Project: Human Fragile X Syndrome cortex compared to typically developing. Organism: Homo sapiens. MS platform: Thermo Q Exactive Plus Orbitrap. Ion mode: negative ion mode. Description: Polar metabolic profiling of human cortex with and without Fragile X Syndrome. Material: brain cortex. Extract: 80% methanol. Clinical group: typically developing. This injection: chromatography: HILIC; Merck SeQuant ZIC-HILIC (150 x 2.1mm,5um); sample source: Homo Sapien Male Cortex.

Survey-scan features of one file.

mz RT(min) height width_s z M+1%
489.158 13.27 5.0e4 21 - -
384.193 13.27 5.0e4 20 - -
120.011 13.29 3.7e4 55 - -
178.059 13.32 3.2e5 32 - -
258.157 13.32 1.7e5 26 1 17
213.084 13.32 1.5e5 30 1 9
211.060 13.32 6.3e4 29 - -
196.057 13.32 5.9e4 29 - -
253.077 13.35 9.3e4 32 - -
109.040 13.37 3.8e5 6 - -
132.056 13.37 2.9e5 6 - -
145.051 13.37 2.6e5 6 - -
173.957 13.37 2.3e5 89 - -
83.024 13.37 2.1e5 6 - -
91.029 13.37 1.7e5 9 - -
122.035 13.37 1.6e5 6 - -
131.035 13.37 1.6e5 6 - -
134.035 13.37 1.4e5 6 - -
136.051 13.37 1.4e5 6 - -
171.066 13.37 1.3e5 10 - -
133.051 13.37 1.2e5 6 - -
157.051 13.37 1.2e5 6 - -
130.040 13.37 1.2e5 6 - -
92.024 13.37 1.1e5 6 - -
118.040 13.37 1.0e5 6 - -
124.051 13.37 8.6e4 6 - -
81.044 13.37 7.5e4 6 - -
162.066 13.37 6.6e4 6 - -
187.062 13.37 5.6e4 15 - -
315.046 13.37 4.8e4 38 - -
201.077 13.37 3.8e4 9 - -
99.019 13.37 3.6e4 17 - -
301.051 13.37 6.1e4 36 - -
229.062 13.39 6.1e4 29 - -
233.924 13.39 5.1e4 105 - -
232.925 13.41 3.6e5 107 - -
89.021 13.41 4.1e4 9 - -
114.055 13.44 2.2e5 9 - -
162.958 13.46 4.5e4 10 - -
129.091 13.51 1.9e5 12 - -
131.035 13.54 6.6e4 15 - -
235.953 13.54 3.9e4 92 - -
125.034 13.54 3.6e4 9 - -
162.959 13.56 6.7e4 10 - -
147.067 13.56 4.9e4 13 - -
107.024 13.56 4.2e4 10 - -
186.078 13.56 4.0e4 22 - -
114.055 13.58 2.1e5 12 - -
292.892 13.58 7.2e4 104 - -
310.902 13.58 4.4e4 61 - -
143.107 13.61 2.5e5 7 - -
90.970 13.61 1.5e5 7 - -
313.931 13.66 4.1e4 71 - -
435.045 13.66 4.7e4 16 1 13
94.992 13.68 1.3e5 49 - -
143.107 13.71 2.5e5 6 - -
131.034 13.71 5.5e4 10 - -
286.912 13.71 3.9e4 60 - -
162.959 13.73 8.3e4 12 - -
166.053 13.75 3.2e5 122 - -
114.055 13.75 1.8e5 4 - -
187.119 13.75 1.3e5 22 - -
123.044 13.78 1.8e5 39 - -
158.943 13.78 6.0e4 93 - -
224.916 13.78 5.1e4 82 - -
74.992 13.80 1.8e5 52 - -
198.923 13.80 5.3e4 101 - -
145.051 13.85 1.4e5 6 - -
134.035 13.85 6.8e4 15 - -
110.035 13.85 4.4e4 18 - -
107.024 13.85 4.1e4 9 - -
78.958 13.88 3.2e5 6 - -
143.107 13.88 2.5e5 6 - -
90.970 13.88 1.6e5 19 - -
74.023 13.93 1.1e5 6 - -
208.934 13.93 8.3e4 93 - -
89.020 13.93 4.3e4 10 - -
196.928 13.93 4.0e4 88 - -
145.051 13.95 1.1e5 6 - -
162.960 13.95 9.5e4 19 - -
131.035 13.95 7.4e4 12 - -
186.078 13.95 3.9e4 12 - -
166.053 13.97 3.5e5 26 - -
114.055 13.97 2.1e5 15 1 7
116.927 13.97 1.8e5 38 - -
74.992 14.00 1.8e5 25 - -
112.936 14.05 3.8e5 19 - -
96.968 14.07 3.4e5 76 - -
109.040 14.07 3.0e5 7 - -
121.028 14.07 2.8e5 12 - -
145.051 14.07 1.7e5 6 - -
122.035 14.07 1.3e5 7 - -
136.051 14.07 1.1e5 7 - -
121.051 14.07 1.1e5 6 - -
131.035 14.07 1.1e5 6 - -
133.051 14.07 7.6e4 6 - -
107.024 14.07 7.0e4 6 - -
162.066 14.07 7.0e4 12 - -
107.043 14.07 6.5e4 6 - -
147.067 14.07 5.7e4 6 - -
